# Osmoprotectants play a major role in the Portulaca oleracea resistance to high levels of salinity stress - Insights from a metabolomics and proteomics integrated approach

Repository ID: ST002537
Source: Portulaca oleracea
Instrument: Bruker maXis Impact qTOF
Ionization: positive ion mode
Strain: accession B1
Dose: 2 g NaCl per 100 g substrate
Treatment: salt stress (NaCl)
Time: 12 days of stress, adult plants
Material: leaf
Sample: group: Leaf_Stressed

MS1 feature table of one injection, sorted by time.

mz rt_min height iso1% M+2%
620.4 15.88 2.0e3 - -
696.0 15.88 1.2e3 - -
427.2 15.88 1.9e3 - -
393.3 15.89 1.7e3 - -
653.0 15.89 1.4e3 - -
628.5 15.89 1.3e3 - -
637.3 15.89 2.6e3 - -
81.0 15.89 1.9e3 - -
162.0 15.89 1.6e3 - -
371.2 15.90 1.8e3 - -
532.4 15.91 1.6e3 - -
488.4 15.92 2.7e3 - -
638.4 15.92 2.3e3 - -
393.3 15.92 1.6e3 - -
754.0 15.92 1.5e3 - -
576.4 15.93 1.9e3 - -
238.1 15.93 1.7e3 - -
591.4 15.93 2.8e3 - -
503.3 15.94 2.7e3 - -
245.1 15.94 1.3e3 - -
394.4 15.95 2.7e3 - -
532.4 15.95 2.7e3 - -
465.4 15.95 2.1e3 - -
529.9 15.95 2.5e3 - -
530.4 15.95 1.9e3 - -
707.5 15.96 1.2e3 - -
245.2 15.97 2.5e3 - -
383.3 15.97 1.7e3 - -
459.3 15.97 2.7e3 - -
256.3 15.97 2.3e3 - -
628.5 15.97 1.7e3 - -
754.5 15.97 1.6e3 - -
422.4 15.97 1.3e3 - -
393.3 15.98 1.7e3 - -
238.1 15.98 1.4e3 - -
371.2 15.99 2.4e3 - -
647.4 15.99 1.9e3 - -
81.0 15.99 1.4e3 - -
523.6 15.99 1.4e3 - -
245.2 15.99 2.4e3 - -
194.1 15.99 1.6e3 - -
510.3 16.00 1.8e3 - -
590.4 16.00 1.7e3 - -
598.5 16.00 2.8e3 46 -
339.3 16.00 1.5e3 - -
679.4 16.00 1.3e3 - -
508.4 16.01 1.9e3 - -
98.5 16.01 1.3e3 - -
554.4 16.02 2.6e3 - -
603.4 16.02 2.3e3 - -
582.4 16.02 1.6e3 - -
700.6 16.02 1.4e3 - -
488.4 16.02 2.9e3 - -
659.5 16.02 1.4e3 - -
559.4 16.03 2.5e3 54 -
371.3 16.03 2.2e3 - -
494.6 16.03 1.0e3 - -
483.4 16.04 2.4e3 - -
100.1 16.04 1.6e3 - -
393.3 16.04 2.1e3 - -
515.4 16.05 2.0e3 - -
439.4 16.05 2.0e3 - -
150.1 16.05 1.8e3 - -
407.3 16.05 1.8e3 - -
613.5 16.05 1.6e3 - -
580.4 16.05 2.5e3 - -
477.8 16.05 1.6e3 - -
584.5 16.05 1.5e3 - -
385.3 16.06 2.3e3 - -
577.9 16.06 2.2e3 - -
656.5 16.06 1.9e3 - -
545.4 16.07 1.4e3 - -
619.4 16.08 2.7e3 - -
239.1 16.08 2.6e3 - -
427.2 16.08 1.7e3 - -
339.3 16.08 1.6e3 - -
283.2 16.08 1.5e3 - -
415.3 16.09 2.9e3 - -
576.4 16.09 1.4e3 - -
485.9 16.09 2.0e3 - -
523.6 16.09 1.5e3 - -
160.0 16.09 1.3e3 - -
577.4 16.10 2.8e3 - -
393.3 16.10 2.0e3 - -
477.8 16.10 1.3e3 - -
751.5 16.11 1.7e3 - -
635.4 16.11 1.7e3 - -
494.6 16.11 1.3e3 - -
501.4 16.12 1.9e3 - -
81.0 16.12 1.5e3 - -
637.9 16.13 1.7e3 - -
378.3 16.14 2.8e3 - -
612.5 16.14 1.5e3 - -
483.4 16.14 2.8e3 - -
696.5 16.14 2.5e3 - -
488.4 16.14 2.1e3 - -
457.3 16.14 1.6e3 - -
635.5 16.14 1.5e3 - -
385.3 16.15 2.5e3 - -
256.3 16.15 3.0e3 - -
568.5 16.15 1.8e3 - -
327.2 16.15 1.4e3 - -
147.0 16.17 1.5e3 - -
469.3 16.18 2.4e3 - -
393.3 16.18 1.8e3 - -
496.4 16.18 1.5e3 - -
524.5 16.18 1.4e3 - -
546.4 16.19 1.2e3 - -
725.5 16.20 2.2e3 - -
144.0 16.20 1.8e3 - -
485.4 16.20 1.4e3 - -
394.3 16.20 1.4e3 - -
160.0 16.20 1.4e3 - -
529.4 16.20 1.3e3 - -
162.0 16.21 1.6e3 - -
109.5 16.21 1.4e3 - -
393.3 16.21 1.8e3 - -
194.1 16.21 1.8e3 - -
594.9 16.21 1.3e3 - -
485.4 16.22 1.5e3 - -
147.0 16.22 1.5e3 - -
441.3 16.23 1.9e3 - -
100.1 16.23 1.6e3 - -
797.5 16.23 1.5e3 - -
723.0 16.24 1.9e3 - -
441.4 16.24 1.8e3 - -
591.4 16.24 1.3e3 - -
452.4 16.24 1.1e3 - -
385.2 16.24 1.7e3 - -
363.3 16.25 1.6e3 - -
429.3 16.25 1.3e3 - -
393.3 16.25 2.0e3 - -
160.0 16.26 1.3e3 - -
413.3 16.26 2.7e3 - -
385.3 16.26 1.6e3 - -
408.3 16.27 1.7e3 - -
751.5 16.28 2.1e3 - -
469.3 16.29 1.6e3 - -
527.4 16.29 1.8e3 - -
385.3 16.29 1.4e3 - -
393.3 16.30 2.0e3 - -
457.3 16.30 1.6e3 - -
415.3 16.30 1.5e3 - -
371.3 16.30 2.1e3 - -
394.4 16.31 1.6e3 - -
319.3 16.31 1.9e3 - -
284.3 16.32 2.4e3 - -
304.3 16.33 1.8e3 - -
339.3 16.33 1.5e3 - -
694.5 16.33 1.4e3 - -
151.1 16.33 1.3e3 - -
494.6 16.33 1.4e3 - -
393.3 16.34 2.4e3 - -
694.0 16.34 1.9e3 - -
98.5 16.34 1.7e3 - -
754.0 16.35 1.9e3 - -
325.3 16.36 1.1e3 - -
247.2 16.36 3.0e3 - -
266.3 16.36 1.4e3 - -
297.2 16.37 1.2e3 - -
696.0 16.39 3.0e3 - -
385.3 16.39 2.0e3 - -
367.1 16.39 1.1e3 - -
245.1 16.39 1.3e3 - -
725.0 16.40 2.6e3 - -
91.0 16.40 1.5e3 - -
256.3 16.41 2.1e3 - -
752.0 16.41 1.4e3 - -
375.3 16.41 2.9e3 - -
106.0 16.44 1.6e3 - -
693.5 16.44 2.9e3 - -
398.3 16.45 3.0e3 - -
722.5 16.45 2.6e3 - -
256.3 16.45 2.1e3 - -
279.2 16.46 2.3e3 - -
353.3 16.47 2.3e3 - -
429.3 16.47 1.6e3 - -
391.3 16.47 1.6e3 - -
167.0 16.48 1.6e3 - -
438.4 16.50 1.7e3 - -
551.6 16.50 1.3e3 - -
752.0 16.50 1.3e3 - -
283.3 16.51 2.0e3 - -
385.3 16.51 1.7e3 - -
383.3 16.54 1.3e3 - -
575.1 16.55 1.3e3 - -
283.2 16.56 1.4e3 - -
684.6 16.56 1.6e3 - -
241.2 16.58 2.3e3 - -
540.4 16.58 1.9e3 - -
98.0 16.58 1.5e3 - -
195.1 16.58 2.1e3 - -
259.2 16.59 2.8e3 - -
147.1 16.59 1.9e3 - -
452.4 16.59 1.9e3 - -
496.4 16.59 1.6e3 - -
129.1 16.60 1.7e3 - -
752.0 16.60 1.2e3 - -
339.3 16.60 2.0e3 - -
372.3 16.60 1.7e3 - -
91.0 16.60 1.2e3 - -
754.5 16.61 1.9e3 - -
325.3 16.62 1.7e3 - -
239.1 16.62 1.4e3 - -
501.4 16.63 1.9e3 - -
150.1 16.63 1.5e3 - -
289.1 16.64 1.5e3 - -
385.3 16.64 1.4e3 - -
640.5 16.64 1.4e3 - -
160.0 16.64 1.1e3 - -
751.5 16.65 1.6e3 - -
96.0 16.66 1.9e3 - -
458.4 16.67 1.6e3 - -
193.0 16.68 1.7e3 - -
531.4 16.68 1.2e3 - -
306.1 16.69 2.8e3 - -
211.0 16.69 2.0e3 - -
473.2 16.70 2.8e3 - -
239.1 16.70 1.4e3 - -
469.4 16.70 1.2e3 - -
144.0 16.70 1.8e3 - -
640.5 16.70 1.7e3 - -
511.2 16.70 1.5e3 - -
98.0 16.71 1.2e3 - -
452.4 16.72 1.4e3 - -
324.2 16.73 2.0e3 - -
754.5 16.73 1.5e3 - -
224.1 16.75 1.5e3 - -
557.4 16.75 1.9e3 - -
150.1 16.75 1.8e3 - -
106.0 16.75 1.8e3 - -
496.4 16.75 1.6e3 - -
391.3 16.78 1.5e3 - -
88.0 16.78 2.3e3 - -
754.0 16.78 1.7e3 - -
725.5 16.78 1.6e3 - -
458.4 16.79 1.5e3 - -
403.1 16.79 1.8e3 - -
194.1 16.79 1.6e3 - -
357.1 16.80 1.3e3 - -
596.5 16.81 2.0e3 - -
494.6 16.81 1.7e3 - -
526.4 16.81 1.7e3 - -
179.1 16.81 1.2e3 - -
606.9 16.81 2.1e3 - -
754.5 16.83 1.5e3 - -
245.1 16.83 1.4e3 - -
665.0 16.84 1.9e3 - -
482.4 16.84 1.7e3 - -
250.2 16.84 2.4e3 - -
385.3 16.84 1.4e3 - -
668.0 16.85 1.7e3 - -
301.1 16.85 1.8e3 - -
725.0 16.87 1.9e3 - -
539.3 16.87 1.7e3 - -
667.5 16.89 2.8e3 - -
81.0 16.89 1.6e3 - -
339.3 16.89 2.2e3 - -
496.4 16.89 1.3e3 - -
531.4 16.90 1.7e3 - -
469.4 16.90 2.4e3 - -
727.5 16.90 1.6e3 - -
589.4 16.90 1.3e3 - -
480.2 16.90 1.2e3 - -
513.4 16.91 2.5e3 - -
349.2 16.91 2.0e3 - -
545.4 16.91 1.9e3 - -
357.1 16.91 1.4e3 - -
367.1 16.91 1.9e3 - -
612.4 16.91 1.4e3 - -
469.3 16.92 1.9e3 - -
611.9 16.92 3.0e3 - -
669.9 16.92 2.3e3 - -
757.0 16.92 1.5e3 - -
217.1 16.93 2.7e3 - -
261.1 16.94 3.0e3 - -
439.2 16.94 2.8e3 - -
425.4 16.94 2.0e3 - -
81.0 16.94 2.0e3 - -
501.4 16.94 3.0e3 - -
362.9 16.94 2.7e3 - -
507.1 16.94 1.6e3 - -
103.1 16.95 2.4e3 - -
232.9 16.95 2.1e3 - -
524.3 16.95 1.2e3 - -
430.9 16.95 1.9e3 - -
261.1 16.96 2.3e3 - -
458.4 16.96 2.0e3 - -
619.9 16.96 1.6e3 - -
619.4 16.97 2.4e3 - -
310.9 16.97 2.3e3 - -
245.0 16.97 1.6e3 - -
414.3 16.97 1.5e3 - -
409.2 16.97 1.2e3 - -
385.3 16.97 2.6e3 - -
557.1 16.97 1.6e3 - -
677.9 16.97 1.5e3 - -
754.5 16.97 1.5e3 - -
514.9 16.97 1.5e3 - -
172.1 16.98 1.8e3 - -
677.4 16.98 1.7e3 - -
150.1 16.99 1.5e3 - -
530.8 16.99 1.4e3 - -
371.3 16.99 1.3e3 - -
122.1 17.00 1.7e3 - -
217.1 17.00 2.2e3 - -
250.9 17.00 2.1e3 - -
546.8 17.00 2.0e3 - -
304.3 17.00 1.2e3 - -
289.1 17.01 3.0e3 - -
630.8 17.01 1.4e3 - -
614.8 17.01 1.2e3 - -
403.1 17.01 2.4e3 - -
326.9 17.02 2.8e3 - -
675.4 17.02 1.7e3 - -
495.2 17.02 1.5e3 - -
426.8 17.02 2.5e3 - -
358.8 17.02 1.6e3 - -
342.9 17.03 3.0e3 - -
124.9 17.03 2.9e3 - -
368.4 17.03 2.8e3 - -
585.4 17.03 2.3e3 - -
365.2 17.03 1.4e3 - -
551.6 17.03 1.3e3 - -
292.8 17.03 1.3e3 - -
276.9 17.04 3.0e3 - -
494.8 17.04 3.0e3 - -
494.6 17.04 2.0e3 - -
674.9 17.04 1.9e3 - -
349.2 17.04 1.2e3 - -
616.9 17.04 2.1e3 - -
266.8 17.04 2.0e3 - -
523.6 17.04 1.9e3 - -
521.8 17.04 1.8e3 - -
453.2 17.04 1.7e3 - -
232.1 17.04 1.6e3 - -
562.8 17.04 1.6e3 - -
665.0 17.05 3.0e3 - -
265.1 17.05 2.7e3 - -
248.9 17.05 2.2e3 - -
383.2 17.05 1.4e3 - -
112.9 17.05 2.8e3 - -
606.9 17.05 2.4e3 - -
617.4 17.05 1.4e3 - -
606.4 17.06 2.9e3 - -
455.1 17.06 2.6e3 - -
781.1 17.06 1.5e3 - -
482.4 17.06 1.5e3 - -
752.0 17.06 1.1e3 - -
471.1 17.06 1.8e3 - -
526.4 17.06 1.4e3 - -
722.5 17.06 1.3e3 - -
327.1 17.07 3.0e3 - -
343.1 17.07 2.9e3 - -
139.9 17.07 2.9e3 - -
195.1 17.07 1.8e3 - -
246.1 17.07 2.5e3 - -
751.5 17.07 1.3e3 - -
147.0 17.08 3.0e3 - -
135.9 17.09 2.7e3 - -
284.9 17.09 1.8e3 - -
295.9 17.10 2.9e3 - -
279.9 17.10 2.8e3 - -
313.9 17.10 2.6e3 - -
205.0 17.10 2.5e3 - -
222.1 17.10 2.3e3 - -
273.9 17.10 1.6e3 - -
306.9 17.10 3.0e3 - -
334.9 17.10 3.0e3 - -
189.0 17.10 2.9e3 - -
79.5 17.10 2.8e3 - -
307.9 17.10 2.7e3 - -
290.9 17.10 2.6e3 - -
288.9 17.10 2.5e3 - -
297.9 17.10 2.4e3 - -
118.5 17.10 2.4e3 - -
250.9 17.10 2.3e3 - -
103.0 17.10 2.2e3 - -
204.0 17.10 2.1e3 - -
115.5 17.10 1.9e3 - -
266.9 17.10 1.6e3 - -
202.0 17.11 2.7e3 - -
81.0 17.11 2.4e3 - -
289.9 17.11 2.3e3 - -
107.5 17.11 2.0e3 - -
161.0 17.11 1.9e3 - -
157.0 17.11 3.0e3 - -
78.5 17.11 3.0e3 - -
126.0 17.11 2.5e3 - -
331.9 17.11 2.5e3 - -
200.0 17.11 2.3e3 - -
116.5 17.11 2.1e3 - -
105.5 17.11 2.1e3 - -
138.0 17.12 2.4e3 - -
159.9 17.12 2.2e3 - -
278.9 17.12 1.8e3 - -
170.0 17.12 1.4e3 - -
218.0 17.12 3.1e3 - -
197.0 17.12 2.9e3 - -
147.0 17.12 2.5e3 - -
